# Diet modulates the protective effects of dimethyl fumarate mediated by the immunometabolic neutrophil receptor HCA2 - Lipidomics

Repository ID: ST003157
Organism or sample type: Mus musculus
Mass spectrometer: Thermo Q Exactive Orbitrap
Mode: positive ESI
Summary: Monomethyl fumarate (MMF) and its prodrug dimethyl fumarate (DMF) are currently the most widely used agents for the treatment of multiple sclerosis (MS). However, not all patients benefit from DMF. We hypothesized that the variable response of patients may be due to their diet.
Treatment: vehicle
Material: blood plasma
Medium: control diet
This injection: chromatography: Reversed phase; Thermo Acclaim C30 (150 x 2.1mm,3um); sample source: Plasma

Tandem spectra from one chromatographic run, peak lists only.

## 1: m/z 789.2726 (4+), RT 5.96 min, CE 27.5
data:
  221.1371: 5
  242.5966: 4
  246.2186: 5
  271.7958: 5
  309.2795: 100
  310.2834: 16
  325.9449: 5
  477.6912: 6
  835.3464: 6
  1639.7354: 7
  2049.5747: 7

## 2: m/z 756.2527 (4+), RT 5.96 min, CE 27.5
data:
  283.2644: 10
  309.2789: 100
  310.2843: 19
  426.0415: 12
  851.3326: 10
  2082.5247: 13

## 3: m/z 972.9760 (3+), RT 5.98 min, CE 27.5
data:
  249.5305: 4
  309.2799: 100
  310.2831: 17
  319.3444: 4
  385.9897: 5
  567.5938: 5
  605.3992: 5
  962.5635: 5
  981.0782: 5
  1990.2386: 6

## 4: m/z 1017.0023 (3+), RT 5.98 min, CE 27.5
data:
  283.1768: 3
  309.2795: 100
  310.2830: 13
  324.8760: 4
  347.4427: 4
  397.6463: 4
  505.7093: 4
  724.5715: 4
  1065.0559: 5
  1498.8136: 6
  2460.2764: 7
  2884.3904: 5

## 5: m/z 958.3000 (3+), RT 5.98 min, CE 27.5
data:
  307.2645: 5
  309.2798: 100
  310.2823: 14
  356.1762: 4
  359.0869: 4
  364.4245: 4
  405.4719: 4
  526.5107: 4
  597.2522: 5
  1043.2159: 6
  2048.0999: 6
  2620.8162: 7

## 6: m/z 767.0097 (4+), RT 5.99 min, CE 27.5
data:
  215.7253: 5
  309.2798: 100
  310.0857: 6
  310.2823: 17
  386.0948: 6
  419.8901: 6
  490.3224: 8
  859.1244: 9
  862.5860: 8
  1535.3329: 8
  1720.0930: 10

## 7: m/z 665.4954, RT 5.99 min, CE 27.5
data:
  56.0632: 8
  67.0351: 7
  91.9523: 19
  99.9777: 8
  332.3266: 9
  541.0310: 10
  544.0250: 9
  665.4992: 100

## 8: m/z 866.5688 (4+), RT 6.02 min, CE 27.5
data:
  237.4097: 5
  309.2792: 100
  310.2829: 20
  398.9492: 6
  439.7048: 6
  470.9525: 6
  508.1646: 8
  695.2911: 8
  1595.9440: 11
  1989.3418: 8
  2703.2969: 9

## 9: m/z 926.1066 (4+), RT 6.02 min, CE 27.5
data:
  258.2441: 9
  297.4680: 10
  309.2797: 100
  310.2837: 25
  488.1008: 13
  530.4662: 12
  687.3992: 12
  1421.0059: 15
  1470.0544: 17

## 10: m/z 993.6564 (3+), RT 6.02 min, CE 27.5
data:
  283.2663: 40
  286.1373: 17
  300.4950: 19
  309.2804: 100
  310.2826: 15
  355.6967: 15
  501.3248: 19
  507.8549: 24
  697.4960: 22
  854.9940: 26
  974.1457: 23
  1193.2719: 25

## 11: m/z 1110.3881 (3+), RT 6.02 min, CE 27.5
data:
  251.4113: 20
  309.2796: 100
  374.3176: 22
  374.9300: 26
  398.9631: 31
  528.2625: 28
  553.0760: 27
  604.1766: 27
  626.6002: 30
  658.0048: 31
  1212.8059: 36
  1412.1812: 33
  1942.3748: 35

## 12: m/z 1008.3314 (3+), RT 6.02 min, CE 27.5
data:
  218.8721: 15
  283.2640: 66
  309.2789: 100
  324.9657: 17
  328.4761: 15
  1882.3970: 25
  1917.6785: 23
  2042.2950: 28

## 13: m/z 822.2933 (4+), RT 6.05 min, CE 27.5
data:
  263.8040: 3
  283.2625: 4
  309.2793: 100
  310.2822: 21
  615.3469: 4
  650.5242: 5
  804.5613: 10
  839.9161: 5
  1809.2311: 5
  2166.3625: 6
  2973.9946: 8
  2996.8738: 7

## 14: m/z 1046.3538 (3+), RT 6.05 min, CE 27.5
data:
  265.7414: 6
  309.2794: 100
  310.2839: 16
  384.3879: 6
  471.8744: 7
  474.0096: 7
  507.8915: 6
  1287.5419: 9
  1591.4617: 11
  1592.5994: 12

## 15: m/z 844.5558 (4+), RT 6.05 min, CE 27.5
data:
  262.8506: 4
  263.8296: 4
  303.8401: 4
  309.2795: 100
  310.2831: 18
  311.2849: 4
  508.1607: 6
  525.1657: 5
  661.4804: 33
  785.4756: 22
  844.5482: 7
  861.7229: 5
  1088.5428: 5
  1131.3066: 7
  1687.3306: 6
  2777.2793: 7
  2922.9592: 7

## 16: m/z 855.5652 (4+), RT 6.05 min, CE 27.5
data:
  275.9115: 5
  301.2717: 5
  309.2796: 100
  310.2825: 21
  331.1755: 5
  370.6877: 5
  463.2566: 7
  558.9491: 6
  841.3328: 5
  1804.3940: 7
  2435.8525: 7

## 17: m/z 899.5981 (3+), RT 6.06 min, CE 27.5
data:
  216.9754: 6
  217.6147: 6
  231.2456: 6
  309.2798: 100
  310.2824: 20
  405.8742: 8
  419.2305: 9
  478.5755: 7
  520.7435: 8
  522.6356: 9
  535.4984: 10
  562.3487: 7
  1052.0309: 10
  2230.9250: 10

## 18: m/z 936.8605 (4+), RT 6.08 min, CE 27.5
data:
  309.2794: 100
  310.2840: 18
  389.2075: 12
  445.3569: 12
  601.1930: 19
  1016.7627: 19
  1070.0559: 17
  1099.8553: 18
  1179.5973: 18
  1564.9685: 20
  1592.2856: 18

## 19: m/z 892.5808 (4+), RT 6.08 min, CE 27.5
data:
  309.2804: 100
  310.2845: 25
  416.8289: 14
  448.0520: 13
  514.0511: 14
  555.4332: 14
  601.3268: 14
  1408.7941: 19
  1739.2111: 26
  2380.0344: 18

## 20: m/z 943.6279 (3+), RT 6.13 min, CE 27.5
data:
  253.0266: 3
  307.1590: 3
  309.2794: 100
  310.2826: 19
  442.6388: 4
  1152.8221: 5
  1475.3066: 5
  1597.3650: 4
  1957.7195: 5
  1989.2332: 5

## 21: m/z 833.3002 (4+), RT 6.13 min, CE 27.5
data:
  229.4308: 5
  237.5168: 5
  304.6311: 6
  309.2794: 100
  310.2845: 15
  447.0995: 6
  1222.9429: 8
  1368.0935: 9
  1508.9115: 8
  1573.9949: 9
  1772.2925: 9
  2966.5029: 9

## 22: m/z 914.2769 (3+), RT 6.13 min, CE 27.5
data:
  193.6787: 4
  195.2013: 4
  307.2630: 5
  309.2796: 100
  310.2828: 12
  352.2103: 6
  406.8443: 7
  449.1163: 5
  649.7762: 7
  899.8702: 7
  1587.7301: 8

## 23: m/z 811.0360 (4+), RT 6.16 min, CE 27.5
data:
  284.9608: 4
  309.2795: 100
  310.2830: 22
  327.2032: 5
  454.9810: 6
  777.4122: 6
  948.5329: 6
  2066.2305: 7
  2720.9629: 8

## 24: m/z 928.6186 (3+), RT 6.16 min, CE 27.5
data:
  190.7978: 3
  205.5073: 4
  235.2856: 4
  309.2797: 100
  310.2832: 17
  343.0447: 4
  372.8400: 4
  1381.5004: 6
  1584.1001: 6
  1727.8375: 6
  1778.6608: 5

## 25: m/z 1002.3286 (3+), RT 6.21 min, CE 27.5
data:
  309.2794: 100
  309.3145: 7
  310.2840: 13
  541.8635: 5
  675.6019: 4
  2001.9144: 4
  2695.9270: 6

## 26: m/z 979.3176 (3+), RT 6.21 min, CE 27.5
data:
  203.8606: 15
  213.7178: 17
  223.6038: 17
  283.2640: 58
  309.2789: 100
  310.2843: 20
  311.7257: 17
  330.6998: 19
  395.2127: 16
  433.6220: 23
  462.8282: 20
  652.2934: 22
  682.5392: 22
  2514.5715: 27

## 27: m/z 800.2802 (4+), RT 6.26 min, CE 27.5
data:
  242.7188: 5
  253.9405: 5
  309.2798: 100
  310.2826: 17
  333.9355: 7
  333.9747: 7
  415.2510: 7
  617.4547: 14
  650.4429: 8
  848.3168: 8
  914.6353: 8
  1438.6484: 9
  2423.4600: 10

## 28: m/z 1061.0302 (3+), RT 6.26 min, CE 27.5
data:
  219.2107: 9
  309.2787: 100
  319.5862: 8
  503.8582: 10
  773.2411: 12
  954.2704: 12
  1235.1669: 12
  2678.6145: 14

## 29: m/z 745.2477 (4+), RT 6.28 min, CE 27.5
data:
  232.0204: 19
  298.5122: 19
  300.3123: 20
  309.2798: 100
  522.2833: 23
  532.5370: 23
  534.0685: 24
  643.0166: 22
  702.5649: 25
  724.7180: 23
  1161.7361: 26
  1525.4008: 29

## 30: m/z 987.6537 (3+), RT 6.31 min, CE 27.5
data:
  309.2794: 100
  310.2820: 16
  384.1145: 3
  480.9395: 3
  1173.1627: 4

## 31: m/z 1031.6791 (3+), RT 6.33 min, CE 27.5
data:
  282.8234: 6
  309.2792: 100
  310.2834: 13
  384.8015: 7
  411.3849: 8
  488.3922: 7
  792.8253: 8
  930.5048: 7
  1015.0513: 8
  1021.3160: 9
  1756.8412: 10
  2451.0488: 10

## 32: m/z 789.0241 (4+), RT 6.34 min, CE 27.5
data:
  229.0101: 11
  309.2800: 100
  310.2848: 21
  338.4630: 10
  382.3588: 12
  385.6938: 11
  389.9274: 11
  414.9646: 11
  416.3981: 12
  603.4061: 13
  610.1340: 16
  721.5146: 14
  844.9591: 15
  937.2986: 14

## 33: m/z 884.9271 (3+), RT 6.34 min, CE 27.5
data:
  309.2795: 100
  310.2840: 17
  474.7378: 7
  600.3929: 8
  1307.7311: 10

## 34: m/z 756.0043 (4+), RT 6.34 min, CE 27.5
data:
  270.2395: 8
  295.2326: 9
  309.2800: 100
  310.2828: 17
  740.5582: 11
  877.8658: 14
  1338.0560: 16
  2524.2769: 13

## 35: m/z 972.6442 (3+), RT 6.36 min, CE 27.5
data:
  239.1486: 3
  283.1754: 4
  309.2796: 100
  310.2826: 19
  375.7675: 3
  491.8376: 3
  536.3196: 3
  546.3618: 4
  714.5911: 3
  766.2645: 4
  803.7907: 3
  851.4860: 4
  862.6761: 3
  1600.5594: 4
  2549.4180: 5

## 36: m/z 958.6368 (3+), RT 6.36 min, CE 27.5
data:
  309.2794: 100
  310.2833: 28
  311.2946: 4
  764.9092: 4
  823.1493: 4
  843.9272: 4
  1064.2876: 3
  1424.5197: 5
  1652.0542: 4
  1908.9115: 5

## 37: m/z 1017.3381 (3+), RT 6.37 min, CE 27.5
data:
  279.7736: 5
  309.2795: 100
  310.2833: 20
  342.4304: 4
  353.6523: 5
  399.7364: 5
  418.7204: 4
  544.3743: 6
  578.8928: 5
  737.9026: 6
  739.1047: 5
  1656.3510: 6
  2086.8845: 8

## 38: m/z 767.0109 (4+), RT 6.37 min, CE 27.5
data:
  234.3207: 14
  309.2800: 100
  310.2832: 23
  543.2408: 16
  786.3598: 21
  1065.2354: 25
  2126.1077: 24
  2759.4363: 26

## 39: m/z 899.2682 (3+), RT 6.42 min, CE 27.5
data:
  226.2304: 4
  309.2797: 100
  310.2844: 16
  316.7215: 6
  337.8600: 5
  702.7631: 5
  1937.0376: 8
  2145.4937: 7

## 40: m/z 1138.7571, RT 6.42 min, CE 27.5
data:
  91.9486: 40
  91.9544: 30
  163.1145: 18
  179.8353: 18
  179.9411: 19
  219.1749: 37
  404.8659: 22
  563.2308: 100
  619.2875: 29
  675.3542: 34
  731.4135: 72
  1012.0300: 24
  1077.8600: 23

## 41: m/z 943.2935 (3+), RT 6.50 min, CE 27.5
data:
  309.2795: 100
  309.3148: 5
  310.2840: 14
  465.7902: 3
  1346.2169: 5
  2655.1501: 5

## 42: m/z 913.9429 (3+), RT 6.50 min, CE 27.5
data:
  309.2795: 100
  310.2825: 10
  325.0433: 3
  374.6057: 3
  405.3779: 4
  436.9980: 3
  486.7183: 5
  1373.3827: 6
  1855.0354: 5

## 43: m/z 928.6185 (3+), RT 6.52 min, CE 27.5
data:
  283.1779: 4
  309.2796: 100
  310.2831: 14
  488.7832: 4
  649.7664: 3
  718.0671: 3
  2116.6462: 5
  2734.5173: 6

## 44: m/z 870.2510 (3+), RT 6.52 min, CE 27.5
data:
  220.1433: 7
  243.1236: 9
  309.2787: 100
  310.2831: 14
  402.8551: 8
  420.0220: 8
  472.2247: 9
  686.6173: 18
  769.5450: 9
  2121.9407: 11

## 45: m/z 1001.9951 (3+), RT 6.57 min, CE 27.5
data:
  205.7425: 8
  208.8686: 7
  209.2587: 9
  309.2797: 100
  310.7048: 11
  367.3489: 12
  367.4347: 12
  379.9221: 11
  509.8230: 11
  520.2016: 11
  572.2056: 11
  684.0641: 12
  1114.7312: 14
  1419.4248: 13

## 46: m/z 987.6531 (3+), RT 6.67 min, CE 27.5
data:
  204.7501: 9
  258.1500: 9
  302.3542: 13
  309.2797: 100
  326.2868: 10
  330.9170: 10
  480.5809: 16
  585.2400: 13
  838.0310: 13
  851.5346: 15
  1603.9861: 15
  2073.6289: 18
  2289.0195: 18

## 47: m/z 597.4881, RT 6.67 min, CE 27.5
data:
  67.0547: 44
  81.0701: 100
  83.0856: 35
  91.9491: 78
  91.9542: 44
  95.0861: 45
  103.1035: 30
  119.0861: 41
  273.1497: 32
  303.0057: 37
  311.2582: 83
  481.2612: 36

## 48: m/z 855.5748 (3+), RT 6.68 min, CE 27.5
data:
  178.1567: 7
  184.0740: 52
  235.4709: 9
  238.4833: 9
  309.2796: 100
  310.2815: 10
  1086.7664: 13

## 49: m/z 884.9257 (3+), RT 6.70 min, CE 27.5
data:
  205.5320: 6
  246.1357: 7
  297.0411: 6
  309.2791: 100
  310.2836: 19
  734.0787: 8
  802.6059: 10
  916.2463: 8
  945.4946: 8
  1404.5718: 10
  1497.9048: 10
  2368.1870: 9

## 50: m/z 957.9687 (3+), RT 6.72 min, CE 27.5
data:
  228.2448: 6
  245.4167: 6
  286.2398: 8
  309.2794: 100
  310.2841: 8
  332.9732: 7
  717.4771: 10
  938.4457: 11
  1268.6338: 12

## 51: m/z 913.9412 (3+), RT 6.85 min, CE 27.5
data:
  220.7643: 6
  309.2797: 100
  310.2841: 13
  339.8578: 9
  457.3805: 10
  507.4834: 9
  1457.3566: 12
  2625.7676: 11

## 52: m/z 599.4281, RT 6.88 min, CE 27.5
data:
  53.0439: 4
  66.0650: 4
  91.9513: 20
  134.8983: 5
  163.1658: 5
  206.8422: 5
  328.8348: 7
  514.6703: 5
  599.4302: 100

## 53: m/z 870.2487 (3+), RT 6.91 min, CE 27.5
data:
  184.0742: 8
  200.6781: 10
  272.4918: 11
  274.7619: 10
  277.7237: 9
  309.2797: 100
  310.2847: 14
  344.3086: 13
  386.7922: 11
  490.5044: 11
  499.1921: 11
  619.4703: 42
  743.4639: 38
  802.5395: 56
  2570.3528: 16

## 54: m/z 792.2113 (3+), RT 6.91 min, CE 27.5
data:
  173.3002: 5
  174.7501: 5
  177.1124: 7
  184.0737: 19
  194.5658: 5
  237.3433: 5
  309.2795: 100
  310.2834: 20
  370.9840: 7
  1224.1799: 10

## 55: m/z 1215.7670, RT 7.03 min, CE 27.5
data:
  91.9503: 16
  135.0877: 6
  213.1299: 3
  258.9097: 3
  307.3478: 2
  849.7978: 3
  945.1625: 3
  1186.8464: 3
  1215.7729: 100

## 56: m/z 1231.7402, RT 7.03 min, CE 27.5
data:
  91.9501: 37
  247.2388: 10
  255.1036: 10
  419.5091: 11
  529.4373: 11
  933.5377: 13
  1006.6223: 12
  1231.7479: 100

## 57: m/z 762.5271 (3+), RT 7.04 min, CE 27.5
data:
  177.1123: 6
  178.3230: 3
  184.0739: 14
  200.9402: 4
  309.2796: 100
  310.2832: 19
  350.9925: 5
  481.2366: 9
  621.4911: 8
  2185.1704: 6

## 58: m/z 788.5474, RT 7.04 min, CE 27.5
data:
  59.0504: 7
  91.9508: 39
  148.0043: 100
  167.1070: 8
  176.8757: 8
  184.0739: 100
  293.3229: 8
  305.9179: 8
  310.7246: 8
  343.7557: 7
  343.9951: 9
  502.2621: 15
  528.5038: 9
  536.1177: 9
  608.2505: 10
  618.9650: 8
  748.6873: 9

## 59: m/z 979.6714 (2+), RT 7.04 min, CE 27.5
data:
  134.9358: 30
  158.9776: 26
  165.9701: 36
  181.7048: 32
  246.7091: 39
  272.1703: 37
  307.2652: 50
  309.2795: 100
  401.8431: 44
  643.4818: 65
  1096.4507: 59
  1455.2275: 62

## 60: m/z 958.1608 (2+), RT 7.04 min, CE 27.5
data:
  133.0861: 30
  158.9053: 12
  184.7565: 13
  257.5485: 18
  309.2788: 100
  516.2897: 24
  519.3989: 19
  661.9424: 21
  987.0009: 25
  1113.1316: 27

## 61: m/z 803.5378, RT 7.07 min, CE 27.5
data:
  68.9411: 3
  81.0700: 4
  86.0967: 37
  87.1001: 3
  121.1021: 3
  146.9823: 100
  147.9855: 5
  184.0739: 24
  598.4949: 15
  619.4706: 10
  620.3760: 3
  620.4756: 61
  744.4725: 9

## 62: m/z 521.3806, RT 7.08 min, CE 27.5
data:
  91.9493: 57
  91.9540: 73
  127.1121: 46
  174.8421: 39
  184.0743: 99
  198.9030: 41
  327.2542: 62
  355.2844: 95
  458.7662: 52
  521.3804: 100

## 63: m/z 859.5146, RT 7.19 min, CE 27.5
data:
  78.9492: 13
  86.0971: 28
  91.9491: 45
  129.9287: 11
  146.9822: 13
  182.8269: 14
  184.0738: 21
  299.3075: 12
  514.8639: 13
  540.4750: 100
  568.1879: 16
  664.4733: 78
  684.8085: 14
